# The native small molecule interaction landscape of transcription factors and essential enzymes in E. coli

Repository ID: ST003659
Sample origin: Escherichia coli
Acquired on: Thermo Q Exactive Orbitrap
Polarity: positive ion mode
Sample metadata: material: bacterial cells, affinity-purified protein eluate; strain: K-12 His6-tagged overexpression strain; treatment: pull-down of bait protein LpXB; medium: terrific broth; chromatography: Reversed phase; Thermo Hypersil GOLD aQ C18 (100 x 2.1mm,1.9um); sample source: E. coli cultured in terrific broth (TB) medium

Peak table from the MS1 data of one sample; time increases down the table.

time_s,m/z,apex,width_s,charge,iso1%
348,197.164,5.4e4,17,-,-
350,480.298,1.2e5,60,-,-
350,364.186,6.9e4,17,-,-
352,117.986,5.0e4,33,-,-
354,459.110,5.7e4,18,-,-
355,204.250,6.3e4,37,-,-
355,224.257,3.3e4,10,-,-
356,121.130,5.1e4,17,-,-
357,156.078,1.2e5,31,-,-
359,144.138,4.5e4,13,-,-
361,240.221,7.4e4,32,-,-
361,877.818,6.2e4,20,-,-
361,156.990,5.8e4,31,-,-
361,186.221,4.7e4,5,-,-
362,137.115,7.4e4,22,-,-
362,287.232,7.1e4,6,-,-
362,531.147,4.3e4,8,-,-
365,192.174,7.9e4,13,-,-
366,255.219,5.7e4,29,-,-
366,709.184,5.5e4,20,-,-
368,419.119,5.0e4,11,-,-
371,516.315,4.6e4,5,-,-
375,152.070,5.7e4,41,-,-
376,342.197,7.4e4,24,-,-
376,180.101,5.0e4,13,-,-
379,324.169,8.3e4,53,-,-
381,514.252,5.8e4,9,-,-
381,118.160,4.7e4,14,-,-
383,403.175,6.2e4,14,-,-
383,286.061,6.1e4,6,-,-
385,120.138,8.4e4,24,-,-
387,118.094,5.7e4,8,-,-
387,516.315,5.3e4,11,-,-
388,265.130,1.1e5,20,-,-
388,240.221,6.6e4,5,-,-
388,164.143,6.4e4,20,-,-
389,218.189,9.8e4,35,-,-
390,203.243,1.0e5,15,-,-
390,118.020,6.2e4,23,-,-
393,425.376,9.8e4,6,-,-
